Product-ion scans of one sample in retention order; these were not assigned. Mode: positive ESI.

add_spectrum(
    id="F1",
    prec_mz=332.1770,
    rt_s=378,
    m_z=[149.0599, 105.0333, 150.0635, 205.0872, 314.9269, 206.8280, 256.9525, 244.0887, 149.0165, 314.9005, 329.0262, 304.9168],
    intensity=[100, 49, 15, 5, 4, 4, 4, 4, 4, 4, 3, 3]
)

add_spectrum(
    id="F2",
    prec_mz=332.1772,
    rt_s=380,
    m_z=[149.0601, 105.0337, 150.0623, 159.1196, 247.8967, 223.8696, 268.9185, 286.8655, 310.9357, 106.0392, 206.8340],
    intensity=[100, 32, 11, 4, 3, 3, 3, 3, 3, 2, 2]
)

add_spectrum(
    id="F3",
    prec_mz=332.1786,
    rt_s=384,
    m_z=[149.0599, 105.0363, 150.0631, 313.2089, 264.9263, 106.0355, 233.0804, 134.0999, 291.2014, 275.1658, 306.9518, 228.0214, 303.1865],
    intensity=[100, 20, 15, 3, 3, 3, 2, 2, 2, 2, 2, 2, 2]
)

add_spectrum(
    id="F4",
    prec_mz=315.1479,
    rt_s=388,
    m_z=[149.0611, 105.0335, 150.0625, 123.0854, 208.0946, 285.9647, 107.0423, 263.1228, 151.0636, 219.9419, 95.0847],
    intensity=[100, 44, 11, 8, 6, 6, 6, 5, 5, 5, 5]
)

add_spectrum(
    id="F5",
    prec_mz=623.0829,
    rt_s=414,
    m_z=[540.0060, 477.9904, 558.0178, 393.9706, 455.9887, 475.9957, 541.0081, 413.9780, 415.9734, 331.9546, 351.9597, 457.9836, 287.9476, 289.9427],
    intensity=[100, 37, 29, 24, 21, 19, 14, 13, 12, 11, 7, 7, 7, 6]
)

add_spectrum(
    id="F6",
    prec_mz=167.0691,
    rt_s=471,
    m_z=[151.0239, 152.0274, 133.0138, 114.9509, 104.0285, 134.9441, 141.0049],
    intensity=[100, 23, 20, 11, 10, 7, 6]
)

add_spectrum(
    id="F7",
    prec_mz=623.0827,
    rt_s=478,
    m_z=[540.0114, 477.9925, 558.0221, 393.9731, 475.9987, 455.9903, 413.9783, 331.9542, 541.0138, 415.9773, 351.9611, 289.9428, 457.9849, 333.9528],
    intensity=[100, 41, 34, 28, 25, 21, 20, 15, 15, 14, 13, 8, 8, 7]
)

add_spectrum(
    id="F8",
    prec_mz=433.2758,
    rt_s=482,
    m_z=[387.1949, 388.1903, 222.1490, 164.1095, 389.1886, 165.0929, 105.0314, 221.1616, 250.1661, 155.1116, 194.1541, 209.0746, 285.9164, 166.0602],
    intensity=[100, 32, 16, 14, 12, 12, 11, 10, 9, 7, 7, 7, 7, 7]
)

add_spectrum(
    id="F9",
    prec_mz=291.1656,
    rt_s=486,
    m_z=[257.0087, 249.1955, 251.9299, 174.1012, 230.0120, 181.0331, 205.0231, 178.9974, 140.0772, 191.0182, 186.0766, 215.0286],
    intensity=[100, 47, 46, 39, 29, 27, 25, 25, 25, 24, 24, 23]
)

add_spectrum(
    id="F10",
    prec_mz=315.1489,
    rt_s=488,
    m_z=[149.0611, 105.0345, 151.0607, 150.0567, 209.0200, 105.0992, 241.0190, 255.0755, 197.0993, 104.0404, 97.0443, 137.1075, 153.0914, 211.1369],
    intensity=[100, 59, 11, 9, 7, 7, 6, 6, 6, 6, 6, 6, 5, 5]
)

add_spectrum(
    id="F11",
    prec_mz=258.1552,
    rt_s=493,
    m_z=[198.1154, 240.1265, 112.0783, 154.0874, 150.0901, 136.0769, 122.0959, 197.1042, 168.1031, 108.0803, 210.1188, 176.1052, 172.0996, 241.1312],
    intensity=[100, 86, 48, 42, 29, 20, 19, 19, 17, 17, 15, 14, 13, 13]
)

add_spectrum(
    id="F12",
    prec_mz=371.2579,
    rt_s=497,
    m_z=[133.0905, 177.1156, 134.0933, 178.1204, 294.9491, 112.0783, 131.0757, 221.1395, 117.0957, 283.1833, 313.9234, 309.0009, 327.2089, 309.1280],
    intensity=[100, 33, 16, 11, 10, 9, 8, 8, 7, 7, 6, 6, 6, 6]
)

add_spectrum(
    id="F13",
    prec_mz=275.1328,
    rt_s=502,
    m_z=[217.1110, 218.1140, 241.9866, 262.9508, 204.8918, 226.1084, 108.0804, 258.9822, 240.9808, 244.9258],
    intensity=[100, 11, 3, 3, 3, 3, 2, 2, 2, 2]
)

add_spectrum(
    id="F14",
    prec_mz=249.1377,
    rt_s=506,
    m_z=[227.1104, 207.0627, 183.0843, 205.0969, 163.0324, 161.0693, 233.0789, 189.0483, 145.0204, 225.0674, 162.0799, 229.1111, 228.1133, 139.0554],
    intensity=[100, 86, 81, 76, 68, 64, 62, 43, 43, 36, 20, 20, 19, 19]
)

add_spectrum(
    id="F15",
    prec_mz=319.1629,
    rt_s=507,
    m_z=[261.1400, 262.1440, 263.1443],
    intensity=[100, 11, 2]
)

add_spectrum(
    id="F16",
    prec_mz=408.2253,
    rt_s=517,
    m_z=[349.1997, 350.2036, 351.2047],
    intensity=[100, 16, 3]
)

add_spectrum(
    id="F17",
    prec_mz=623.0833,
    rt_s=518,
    m_z=[540.0339, 478.0137, 558.0458, 476.0160, 393.9912, 456.0098, 415.9938, 413.9986, 331.9726, 541.0380, 351.9757, 125.9969, 290.9399, 269.9511],
    intensity=[100, 41, 36, 25, 24, 22, 16, 16, 16, 12, 10, 7, 7, 6]
)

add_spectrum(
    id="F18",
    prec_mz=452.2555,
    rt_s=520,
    m_z=[393.2302, 394.2334, 395.2354],
    intensity=[100, 23, 4]
)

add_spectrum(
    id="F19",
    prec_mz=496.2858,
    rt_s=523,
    m_z=[437.2598, 438.2619, 439.2628],
    intensity=[100, 20, 5]
)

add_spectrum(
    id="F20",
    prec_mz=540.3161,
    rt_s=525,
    m_z=[481.2902, 482.2945, 483.2965],
    intensity=[100, 22, 4]
)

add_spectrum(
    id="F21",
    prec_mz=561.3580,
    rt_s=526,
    m_z=[103.0458, 133.0945, 131.0782, 177.1214, 207.1355, 175.1062, 221.1472, 147.0751, 191.0993, 165.1184, 103.0827, 119.0784, 327.2219, 251.1689],
    intensity=[100, 67, 30, 20, 16, 15, 13, 8, 7, 7, 6, 6, 6, 5]
)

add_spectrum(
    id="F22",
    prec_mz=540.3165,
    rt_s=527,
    m_z=[481.2928, 482.3007, 125.0681, 239.1712, 233.0847, 337.1611, 184.0849, 437.2656, 287.1639, 153.0656, 416.2930, 462.1033, 310.8472, 203.0655],
    intensity=[100, 24, 11, 7, 7, 6, 6, 6, 6, 6, 6, 6, 5, 5]
)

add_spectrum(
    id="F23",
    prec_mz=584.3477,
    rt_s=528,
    m_z=[525.3224, 526.3236, 184.0867],
    intensity=[100, 30, 5]
)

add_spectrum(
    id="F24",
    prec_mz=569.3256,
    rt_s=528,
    m_z=[567.3380, 481.2969, 184.0841, 511.3026, 349.2191, 482.3033, 507.3264, 319.1523, 337.1377, 265.9957, 146.0883, 158.0662, 275.1453, 288.8878],
    intensity=[100, 22, 6, 4, 3, 3, 3, 3, 2, 2, 2, 2, 2, 2]
)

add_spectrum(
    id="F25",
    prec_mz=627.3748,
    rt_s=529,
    m_z=[569.3520, 624.0750, 570.3537, 103.0457, 625.0844, 133.0957, 104.0476],
    intensity=[100, 26, 20, 15, 13, 12, 6]
)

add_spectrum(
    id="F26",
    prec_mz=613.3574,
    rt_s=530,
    m_z=[611.3674, 525.3176, 319.1550, 555.3306, 393.2433, 133.1093, 526.3258, 556.3310, 323.2247, 424.0530, 349.1947, 438.2686, 184.1322, 231.8202],
    intensity=[100, 27, 11, 8, 7, 5, 4, 4, 4, 4, 4, 4, 4, 3]
)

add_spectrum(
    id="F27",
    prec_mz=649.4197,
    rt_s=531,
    m_z=[337.1265, 103.0470, 338.1333, 133.0942, 219.1512, 177.1237, 190.1246, 175.1127, 193.1359, 143.0961, 178.1285, 327.2270, 254.1765, 291.1925],
    intensity=[100, 35, 34, 25, 14, 13, 13, 12, 10, 10, 9, 8, 8, 7]
)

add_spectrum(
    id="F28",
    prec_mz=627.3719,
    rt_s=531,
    m_z=[627.3625, 624.0748, 131.0934, 569.3498, 542.0477, 625.0859, 167.0965, 523.0860, 193.1336, 415.9910, 623.0922, 261.1655, 544.0501, 546.4979],
    intensity=[100, 52, 9, 8, 8, 7, 6, 5, 5, 5, 4, 4, 4, 4]
)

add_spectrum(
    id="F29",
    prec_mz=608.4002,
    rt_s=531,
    m_z=[133.0940, 103.0453, 131.0834, 227.1296, 175.1117, 207.1357, 267.0921, 210.1324, 233.1401, 117.0757, 147.1128, 223.1479, 207.1179, 249.0585],
    intensity=[100, 40, 34, 31, 29, 26, 25, 23, 22, 22, 21, 20, 19, 19]
)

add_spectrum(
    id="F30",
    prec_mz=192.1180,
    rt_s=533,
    m_z=[192.1147, 150.1016, 134.0680, 108.0890, 181.0868, 164.0842, 122.0673, 174.1028, 169.0467, 106.0727, 149.0957, 107.0806, 165.0898, 151.1052],
    intensity=[100, 29, 15, 12, 12, 8, 5, 5, 4, 4, 4, 4, 4, 3]
)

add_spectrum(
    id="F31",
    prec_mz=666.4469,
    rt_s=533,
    m_z=[622.0730, 103.0440, 623.0751, 277.1982, 175.1201, 133.1067, 265.1618, 133.0919, 168.1097, 107.0566, 157.1102, 149.1084, 195.1176, 133.0774],
    intensity=[100, 21, 19, 10, 9, 9, 9, 8, 8, 8, 8, 7, 7, 7]
)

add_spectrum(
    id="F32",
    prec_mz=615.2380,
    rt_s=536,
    m_z=[337.1289, 338.1328, 301.0932, 339.1371, 302.0935, 613.3821, 335.1693, 323.0815, 96.0975, 133.0909],
    intensity=[100, 21, 14, 3, 2, 1, 1, 1, 1, 1]
)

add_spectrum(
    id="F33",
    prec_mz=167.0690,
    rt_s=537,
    m_z=[151.0366, 133.0218, 167.0679, 152.0339, 149.0527, 158.0117, 120.0886, 133.9385, 134.0203, 156.9741, 157.0141, 142.0800, 153.0267, 138.0656],
    intensity=[100, 62, 61, 39, 24, 18, 12, 10, 10, 9, 9, 8, 8, 7]
)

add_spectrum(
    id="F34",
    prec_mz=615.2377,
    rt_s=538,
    m_z=[337.1299, 338.1357, 301.0939, 613.3771, 139.0824, 184.0913, 123.0544, 107.0566, 445.3131, 226.0466, 281.1552, 118.0856, 424.9666, 147.0747],
    intensity=[100, 42, 18, 8, 6, 6, 6, 5, 5, 5, 5, 5, 5, 5]
)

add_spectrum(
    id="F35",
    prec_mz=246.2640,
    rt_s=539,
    m_z=[246.2619, 106.0955, 228.2453, 229.2587, 172.1243, 206.1839, 152.1673, 135.1289, 121.0956, 120.0878, 118.9963, 244.2671, 169.0096, 236.0374],
    intensity=[100, 15, 9, 5, 4, 4, 3, 3, 3, 3, 3, 3, 3, 3]
)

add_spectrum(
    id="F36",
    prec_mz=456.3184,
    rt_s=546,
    m_z=[201.1283, 183.1176, 245.1602, 289.1876, 202.1296, 421.2774, 175.1127, 149.0728, 203.1283, 158.1062, 185.1330, 133.0999, 157.0940, 111.0897],
    intensity=[100, 12, 11, 7, 5, 4, 4, 4, 3, 3, 3, 3, 3, 3]
)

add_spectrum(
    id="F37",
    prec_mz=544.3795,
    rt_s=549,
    m_z=[201.1316, 245.1622, 289.1909, 202.1364, 263.1089, 509.3318, 157.0998, 183.1163, 246.1595, 203.1320, 290.1809, 283.1949, 426.1867, 499.2074],
    intensity=[100, 13, 12, 12, 7, 6, 5, 5, 5, 4, 4, 3, 3, 3]
)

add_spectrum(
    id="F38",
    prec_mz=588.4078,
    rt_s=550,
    m_z=[201.1301, 245.1598, 289.1895, 333.2174, 183.1185, 553.3661, 202.1334, 177.1375, 290.1923, 175.1065, 133.0949, 139.0884, 558.0331, 184.1186],
    intensity=[100, 32, 19, 14, 9, 9, 7, 6, 6, 5, 4, 4, 4, 4]
)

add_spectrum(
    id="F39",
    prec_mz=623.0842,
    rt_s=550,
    m_z=[623.0890, 540.0555, 478.0333, 558.0676, 476.0376, 394.0066, 456.0307, 414.0141, 416.0093, 541.0560, 331.9847, 351.9919, 458.0235, 289.9698],
    intensity=[100, 93, 37, 31, 22, 22, 18, 15, 13, 12, 11, 9, 7, 6]
)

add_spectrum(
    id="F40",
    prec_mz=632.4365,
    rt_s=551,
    m_z=[201.1318, 245.1586, 333.2226, 289.1928, 202.1303, 227.1537, 597.4028, 125.0721, 290.1888, 183.1163, 113.1083, 466.3129, 313.2006, 111.0897],
    intensity=[100, 27, 19, 14, 11, 8, 7, 6, 5, 5, 4, 4, 4, 4]
)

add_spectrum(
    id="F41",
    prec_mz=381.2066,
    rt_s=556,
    m_z=[215.1508, 125.1052, 259.1838, 216.1522, 197.1401, 226.1345, 344.0444, 347.2467, 209.1348, 158.0826, 125.0728, 115.0483, 306.9948, 239.0056],
    intensity=[100, 12, 10, 8, 7, 6, 6, 6, 5, 5, 5, 5, 5, 4]
)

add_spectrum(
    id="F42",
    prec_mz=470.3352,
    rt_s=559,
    m_z=[215.1504, 259.1837, 216.1571, 303.2114, 435.3066, 197.1386, 243.1404, 97.1108, 235.1156, 320.1573, 127.0868, 177.1438, 337.1461, 189.1432],
    intensity=[100, 12, 12, 7, 4, 4, 3, 3, 3, 3, 3, 3, 3, 3]
)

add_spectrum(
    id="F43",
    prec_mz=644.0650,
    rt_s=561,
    m_z=[215.1516, 259.1825, 303.2112, 216.1571, 133.1018, 611.4311, 241.1706, 347.2454, 391.2776, 149.0723, 197.1398, 353.2549, 285.1971, 115.0521],
    intensity=[100, 25, 20, 11, 8, 6, 6, 5, 5, 5, 5, 3, 3, 3]
)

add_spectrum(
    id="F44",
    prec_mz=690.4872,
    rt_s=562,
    m_z=[215.1500, 259.1821, 347.2379, 216.1543, 303.2090, 391.2838, 133.0970, 155.0905, 435.3092, 97.1117, 95.0820, 655.4737, 390.9741, 273.1656],
    intensity=[100, 18, 17, 16, 10, 7, 7, 7, 6, 5, 5, 5, 4, 4]
)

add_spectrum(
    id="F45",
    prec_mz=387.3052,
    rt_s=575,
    m_z=[205.1561, 178.1418, 223.1690, 196.1581, 206.1566, 385.2668, 152.9752, 115.9782, 141.0744, 189.1188, 199.1033, 257.0244, 247.0836, 262.1811],
    intensity=[100, 22, 9, 9, 8, 6, 4, 3, 3, 3, 3, 3, 3, 3]
)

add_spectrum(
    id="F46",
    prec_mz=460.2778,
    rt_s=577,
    m_z=[103.0524, 133.1007, 103.0866, 147.0818, 175.1181, 163.1159, 177.1295, 391.0174, 147.1216, 105.0552, 191.1160, 161.1566, 197.0324, 339.0041],
    intensity=[100, 17, 12, 11, 11, 7, 6, 6, 6, 6, 6, 5, 5, 5]
)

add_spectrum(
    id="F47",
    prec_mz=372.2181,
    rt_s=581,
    m_z=[103.0531, 133.1057, 207.1470, 227.0529, 147.0863, 131.0880, 163.1188, 235.1458, 283.2336, 105.0419, 103.1406, 271.0066, 148.0898, 192.1185],
    intensity=[100, 15, 12, 10, 10, 9, 8, 6, 6, 6, 6, 6, 6, 6]
)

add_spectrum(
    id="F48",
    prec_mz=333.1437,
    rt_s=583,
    m_z=[149.0809, 275.1460, 105.0471, 150.0826, 276.1502, 217.1378, 277.1490, 174.1048, 202.9993, 107.0533, 136.0898, 212.1682, 166.1030, 185.0405],
    intensity=[100, 81, 29, 16, 9, 7, 4, 4, 4, 3, 3, 3, 3, 3]
)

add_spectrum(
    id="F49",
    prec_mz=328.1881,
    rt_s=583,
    m_z=[103.0544, 103.0878, 235.1501, 101.0375, 103.0101, 149.1054, 207.1474, 296.2999, 268.2926, 265.1635, 133.1014, 97.0793, 137.0753, 268.2683],
    intensity=[100, 14, 13, 11, 9, 8, 8, 8, 8, 8, 7, 7, 7, 7]
)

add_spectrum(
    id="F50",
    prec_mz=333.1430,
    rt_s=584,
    m_z=[149.0799, 275.1461, 105.0502, 150.0852, 217.1356, 287.1501, 276.1508, 277.1503, 331.2663, 163.0052, 241.0445, 331.3253, 213.1568, 169.0370],
    intensity=[100, 79, 29, 8, 8, 7, 4, 3, 3, 3, 3, 3, 2, 2]
)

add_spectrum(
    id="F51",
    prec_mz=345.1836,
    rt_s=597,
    m_z=[240.2701, 241.2703, 183.2070, 105.0499, 242.2773, 137.0817, 342.4196, 109.0811, 165.0152, 268.3317, 330.3614, 268.0348, 278.9722, 153.1163],
    intensity=[100, 20, 13, 10, 7, 6, 5, 4, 4, 4, 4, 4, 4, 3]
)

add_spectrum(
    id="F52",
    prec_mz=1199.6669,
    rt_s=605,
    m_z=[155.0945, 205.1401, 213.1456, 173.1070, 249.1728, 199.1267, 191.1223, 381.2338, 141.0764, 367.2162, 217.1407, 425.2659, 159.0905, 143.0933],
    intensity=[100, 57, 32, 30, 29, 28, 24, 23, 19, 16, 14, 13, 11, 10]
)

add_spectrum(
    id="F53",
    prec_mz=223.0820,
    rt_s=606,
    m_z=[209.0432, 207.0618, 191.0330, 169.0609, 160.9856, 210.0484, 177.1199, 192.0302, 207.9902, 193.0306, 177.0159, 151.0983, 208.0634, 168.0321],
    intensity=[100, 35, 32, 26, 13, 13, 10, 10, 9, 9, 9, 8, 8, 7]
)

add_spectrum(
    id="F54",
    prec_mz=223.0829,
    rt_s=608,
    m_z=[207.0642, 209.0424, 169.0623, 211.0424, 191.0307, 119.1033, 210.0465, 145.1009, 208.0692, 146.1115, 123.0965, 180.0286, 217.0086, 177.0115],
    intensity=[100, 85, 53, 39, 39, 21, 21, 20, 18, 18, 17, 17, 16, 15]
)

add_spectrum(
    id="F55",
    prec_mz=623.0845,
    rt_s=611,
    m_z=[540.0862, 478.0590, 558.1003, 394.0319, 476.0656, 456.0557, 416.0358, 414.0383, 541.0904, 332.0031, 352.0146, 289.9893, 479.0608, 458.0560],
    intensity=[100, 37, 32, 26, 23, 22, 14, 13, 13, 12, 10, 8, 8, 8]
)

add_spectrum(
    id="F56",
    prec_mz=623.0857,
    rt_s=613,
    m_z=[540.0865, 558.0993, 478.0606, 394.0299, 476.0645, 416.0345, 456.0533, 414.0396, 332.0017, 541.0900, 352.0104, 354.0067, 458.0481, 309.9970],
    intensity=[100, 34, 28, 27, 20, 18, 16, 14, 12, 11, 6, 6, 6, 5]
)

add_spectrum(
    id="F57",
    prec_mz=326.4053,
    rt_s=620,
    m_z=[184.2332, 185.2341, 184.2063, 301.2920, 97.0796, 123.1246, 213.1951, 277.2386, 215.0888, 184.1620, 192.1529, 270.7432, 131.1015, 149.1522],
    intensity=[100, 9, 8, 7, 6, 6, 6, 6, 6, 5, 5, 5, 5, 5]
)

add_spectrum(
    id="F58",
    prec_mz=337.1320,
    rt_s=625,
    m_z=[171.1623, 277.2196, 127.1330, 172.1704, 109.1158, 310.3831, 119.1067, 149.0502, 243.1742, 235.2012, 161.1066, 241.1423, 195.1763, 190.1940],
    intensity=[100, 14, 8, 7, 6, 5, 5, 5, 5, 5, 4, 4, 4, 4]
)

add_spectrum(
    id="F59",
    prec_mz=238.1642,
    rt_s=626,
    m_z=[178.1498, 136.1324, 179.1533, 148.0982, 209.2072, 162.1209, 137.0940, 150.1503, 178.1906, 109.0789, 137.1200, 108.0992, 236.2070, 180.1654],
    intensity=[100, 28, 15, 9, 8, 8, 6, 5, 5, 5, 5, 5, 4, 4]
)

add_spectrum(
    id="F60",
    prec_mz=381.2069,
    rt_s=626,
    m_z=[171.1640, 177.1528, 336.2777, 163.1344, 109.0406, 131.0913, 291.2136, 155.0963, 126.1139, 111.0554, 213.1154, 179.0881, 179.1674, 348.2977],
    intensity=[100, 15, 12, 10, 9, 9, 9, 8, 8, 8, 7, 7, 7, 7]
)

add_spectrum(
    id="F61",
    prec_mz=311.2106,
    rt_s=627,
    m_z=[209.1476, 153.0780, 210.1508, 237.1498, 191.1328, 163.1369, 181.0744, 111.0601, 109.0428, 309.3643, 192.1405, 238.1520, 182.1446, 137.1165],
    intensity=[100, 21, 16, 15, 10, 6, 5, 5, 4, 3, 3, 3, 3, 3]
)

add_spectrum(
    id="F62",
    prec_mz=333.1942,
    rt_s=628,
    m_z=[149.0808, 105.0486, 150.0879, 106.0541, 151.0846, 300.1054, 225.0804, 262.1258, 202.1173, 171.1452, 207.1803, 140.1336, 203.1031, 161.1237],
    intensity=[100, 22, 11, 6, 6, 5, 4, 4, 3, 3, 3, 3, 3, 3]
)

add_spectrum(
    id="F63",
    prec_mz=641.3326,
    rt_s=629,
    m_z=[199.1755, 581.3412, 521.3110, 582.3444, 461.2851, 401.2550, 157.1235, 129.0897, 200.1805, 639.3898, 201.1841, 522.3193, 143.1015, 133.1180],
    intensity=[100, 76, 52, 39, 24, 22, 20, 18, 17, 16, 14, 12, 12, 11]
)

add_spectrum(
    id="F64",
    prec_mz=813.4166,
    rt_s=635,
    m_z=[753.4401, 311.2455, 693.4094, 754.4407, 633.3802, 251.2163, 694.4120, 755.4458, 371.2775, 811.4775, 573.3443, 223.1808, 634.3912, 312.2484],
    intensity=[100, 60, 43, 42, 35, 32, 22, 17, 16, 16, 15, 14, 13, 13]
)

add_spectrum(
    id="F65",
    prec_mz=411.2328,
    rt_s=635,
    m_z=[351.2339, 149.1532, 107.1026, 231.1671, 291.2000, 167.1658, 163.1665, 121.1188, 314.2419, 352.2320, 193.0128, 349.2491, 137.1496, 173.0323],
    intensity=[100, 41, 29, 27, 26, 15, 10, 9, 9, 8, 8, 8, 7, 6]
)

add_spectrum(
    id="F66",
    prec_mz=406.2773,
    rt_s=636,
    m_z=[149.1546, 171.0366, 107.1022, 155.0427, 121.1189, 262.2445, 329.2397, 188.1310, 291.2533, 191.1999, 152.0878, 109.1152, 155.0976, 285.2340],
    intensity=[100, 39, 37, 23, 14, 11, 9, 8, 8, 8, 8, 7, 7, 7]
)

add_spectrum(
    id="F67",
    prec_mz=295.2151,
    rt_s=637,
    m_z=[221.1494, 175.1362, 193.1489, 137.0789, 101.0382, 203.1379, 139.1362, 165.0801, 222.1513, 133.1189, 147.1406, 105.0862, 151.0980, 188.1091],
    intensity=[100, 70, 59, 43, 30, 30, 28, 27, 26, 21, 17, 17, 14, 14]
)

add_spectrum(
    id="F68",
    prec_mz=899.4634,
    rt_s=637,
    m_z=[839.4897, 840.4962, 779.4559, 337.2668, 780.4615, 397.2924, 398.2990, 338.2699, 719.4227, 277.2386, 841.4921, 659.3911, 897.5378, 457.3324],
    intensity=[100, 50, 37, 28, 20, 19, 15, 14, 14, 12, 10, 10, 9, 8]
)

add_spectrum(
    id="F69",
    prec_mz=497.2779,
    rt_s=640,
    m_z=[175.1732, 437.2787, 377.2494, 317.2215, 119.1040, 133.1223, 438.2793, 176.1791, 109.1146, 495.3258, 217.1928, 193.1866, 225.2197, 105.0846],
    intensity=[100, 58, 48, 29, 26, 18, 13, 8, 7, 7, 6, 6, 6, 6]
)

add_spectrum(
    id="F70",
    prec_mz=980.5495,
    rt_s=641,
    m_z=[483.3405, 363.2838, 543.3804, 423.3219, 484.3583, 925.5321, 544.3772, 304.2595, 364.2903, 155.0936, 145.1206, 663.4439, 424.3138, 303.2513],
    intensity=[100, 71, 69, 58, 56, 45, 39, 34, 31, 23, 23, 22, 22, 21]
)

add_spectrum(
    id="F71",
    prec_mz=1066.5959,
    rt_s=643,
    m_z=[569.3924, 509.3634, 449.3331, 155.0946, 389.3011, 629.4225, 1011.6011, 989.6028, 689.4568, 329.2758, 223.1762, 390.3111, 630.4199, 570.4105],
    intensity=[100, 78, 52, 50, 48, 40, 39, 34, 29, 28, 24, 21, 19, 19]
)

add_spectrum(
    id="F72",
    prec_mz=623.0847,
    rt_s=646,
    m_z=[540.0833, 207.0954, 237.1095, 478.0607, 476.0616, 429.1786, 558.0963, 456.0534, 163.0622, 399.1650, 394.0302, 193.0782, 414.0369, 541.0863],
    intensity=[100, 50, 46, 38, 30, 29, 27, 23, 22, 22, 20, 16, 15, 14]
)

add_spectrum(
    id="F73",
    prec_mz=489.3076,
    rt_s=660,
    m_z=[363.2142, 431.3238, 432.3278, 364.2168, 444.4140, 345.2014, 433.3321, 171.1645, 305.2056, 487.3956, 446.4088, 163.1355, 313.2572, 147.1389],
    intensity=[100, 90, 19, 16, 11, 10, 9, 9, 9, 8, 5, 5, 5, 4]
)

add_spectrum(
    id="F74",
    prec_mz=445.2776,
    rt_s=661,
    m_z=[319.1821, 387.2901, 388.2960, 320.1863, 261.1659, 171.1606, 301.1738, 321.1901, 275.1533],
    intensity=[100, 49, 12, 9, 6, 3, 3, 3, 2]
)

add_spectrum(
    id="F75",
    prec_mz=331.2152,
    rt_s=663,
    m_z=[149.0806, 105.0484, 95.0995, 276.1972, 248.1396, 176.1420, 197.2225, 101.0549, 316.3138, 227.0533, 109.1187, 161.1143, 148.8438, 261.1743],
    intensity=[100, 13, 9, 8, 6, 5, 5, 5, 5, 5, 5, 5, 4, 4]
)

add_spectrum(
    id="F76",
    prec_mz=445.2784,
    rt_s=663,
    m_z=[319.1822, 443.3602, 387.2882, 254.0840, 331.2374, 166.1156, 315.2064, 315.1574, 241.1255, 136.0813, 291.1452, 442.3700, 214.2038, 257.1176],
    intensity=[100, 43, 41, 16, 16, 15, 15, 15, 14, 13, 13, 13, 13, 13]
)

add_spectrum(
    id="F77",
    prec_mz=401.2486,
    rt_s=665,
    m_z=[275.1501, 276.1544, 343.2561, 399.3251, 178.1641, 257.1376, 277.1991, 258.1482, 229.0730, 344.2622, 313.1767, 331.2468, 321.3231, 306.2356],
    intensity=[100, 30, 30, 26, 14, 13, 13, 13, 12, 12, 11, 11, 10, 10]
)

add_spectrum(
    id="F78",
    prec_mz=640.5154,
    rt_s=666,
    m_z=[297.2865, 637.4481, 298.2910, 638.4555, 133.1067, 281.2856, 577.4166, 323.3086, 518.3936, 517.3860, 579.4385, 578.4130, 271.2628, 339.3013],
    intensity=[100, 14, 12, 11, 10, 8, 8, 7, 6, 6, 6, 6, 4, 4]
)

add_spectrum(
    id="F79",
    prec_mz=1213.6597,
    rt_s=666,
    m_z=[1211.7472, 1153.7145, 471.3910, 621.2462, 509.3327, 758.7935, 1154.7100, 701.9713, 711.1589, 662.4548, 316.2525, 177.1591, 1183.1777, 205.1380],
    intensity=[100, 78, 55, 52, 45, 44, 44, 41, 40, 39, 37, 36, 36, 35]
)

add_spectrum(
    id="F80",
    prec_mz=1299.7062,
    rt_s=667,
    m_z=[1297.8232, 594.2548, 599.2086, 577.2196, 169.1205, 155.0890, 794.0435, 117.0861, 600.1970, 1120.7174, 568.1301, 1240.7827, 595.2477, 413.9324],
    intensity=[100, 97, 92, 80, 77, 70, 70, 69, 62, 55, 53, 53, 51, 49]
)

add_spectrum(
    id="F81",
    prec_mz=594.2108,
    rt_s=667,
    m_z=[577.2170, 578.2191, 149.0444, 193.0768, 297.2827, 385.1443, 579.2236, 150.0484, 533.1847, 219.0963, 343.1297, 386.1497, 591.4468, 411.1656],
    intensity=[100, 35, 28, 25, 16, 6, 5, 4, 3, 2, 2, 2, 2, 1]
)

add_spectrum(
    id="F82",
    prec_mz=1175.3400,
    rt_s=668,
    m_z=[599.2034, 600.2049, 577.2151, 578.2211, 601.2085, 579.2237, 594.2440, 595.2440, 596.2421, 580.2277],
    intensity=[100, 35, 19, 16, 8, 5, 3, 2, 2, 1]
)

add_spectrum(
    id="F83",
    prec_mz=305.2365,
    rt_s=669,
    m_z=[263.2373, 235.2030, 217.1896, 219.2046, 179.1314, 264.2415, 232.2151, 218.1940, 236.2070, 233.2227, 203.1721, 220.2108, 161.1196, 189.1534],
    intensity=[100, 60, 43, 25, 18, 18, 12, 10, 9, 8, 5, 4, 4, 4]
)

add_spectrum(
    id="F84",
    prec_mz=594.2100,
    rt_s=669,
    m_z=[577.2169, 578.2184, 149.0432, 193.0768, 579.2257, 297.2866, 385.1483, 591.4453, 592.4568, 194.0815, 150.0451, 135.1358, 227.2324, 386.1522],
    intensity=[100, 27, 25, 23, 10, 10, 7, 5, 4, 4, 3, 2, 2, 2]
)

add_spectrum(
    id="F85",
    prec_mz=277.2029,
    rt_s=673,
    m_z=[235.2027, 179.1306, 236.2043, 163.0992, 131.1052, 217.1869, 219.1629, 221.2200, 202.1531, 220.1297, 188.1399, 262.1870, 157.1443, 189.1520],
    intensity=[100, 40, 17, 6, 4, 4, 4, 3, 3, 3, 2, 2, 2, 2]
)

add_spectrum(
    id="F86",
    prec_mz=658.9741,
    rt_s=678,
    m_z=[365.1866, 291.2728, 247.2402, 133.1047, 177.1369, 451.2997, 165.1156, 166.1131, 495.3260, 407.2656, 175.1233, 657.4692, 221.1702, 292.2812],
    intensity=[100, 59, 54, 52, 45, 37, 32, 28, 25, 22, 20, 20, 20, 20]
)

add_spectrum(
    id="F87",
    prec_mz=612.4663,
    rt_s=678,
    m_z=[291.2720, 133.1053, 177.1373, 247.2412, 165.1156, 407.2616, 495.3233, 451.2994, 175.1230, 121.0800, 147.1017, 283.2162, 166.1159, 219.1512],
    intensity=[100, 93, 73, 67, 34, 33, 32, 31, 29, 23, 22, 20, 19, 18]
)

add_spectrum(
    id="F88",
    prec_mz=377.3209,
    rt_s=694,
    m_z=[227.2324, 228.2347, 375.3004, 149.0799, 229.2380, 311.2565, 264.1640, 225.2504, 375.3799],
    intensity=[100, 13, 11, 2, 1, 1, 1, 1, 1]
)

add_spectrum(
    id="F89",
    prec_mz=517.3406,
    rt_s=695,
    m_z=[459.3568, 363.2136, 460.3598, 364.2161, 199.1968, 345.1975, 319.1794, 461.3560, 305.1999, 515.3930, 201.2033],
    intensity=[100, 81, 17, 11, 8, 7, 6, 6, 6, 5, 4]
)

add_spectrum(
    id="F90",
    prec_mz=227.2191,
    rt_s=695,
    m_z=[189.1337, 106.0832, 209.0646, 170.1197, 95.1013, 128.1244, 184.1279, 207.1811, 98.0914, 109.1158, 123.0704, 107.0943, 147.1153, 210.0481],
    intensity=[100, 96, 79, 75, 74, 73, 71, 69, 66, 65, 64, 58, 55, 53]
)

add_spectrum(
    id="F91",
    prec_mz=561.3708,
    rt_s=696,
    m_z=[503.3923, 407.2455, 227.2323, 504.3932, 325.3164, 559.4458, 559.4092, 559.5896, 339.3350, 200.1991, 289.1972, 311.2613, 349.2343, 558.4125],
    intensity=[100, 36, 26, 24, 24, 19, 18, 18, 18, 13, 12, 11, 10, 10]
)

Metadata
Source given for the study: Colostethus panamansis
MS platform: maXis
Run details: extract: ethyl acetate; setting: ventral skin; medium: R2A broth
Dataset: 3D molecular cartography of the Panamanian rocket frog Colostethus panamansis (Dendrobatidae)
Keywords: Colostethus panamansis, 3D molecular cartography, skin-associated bacteria
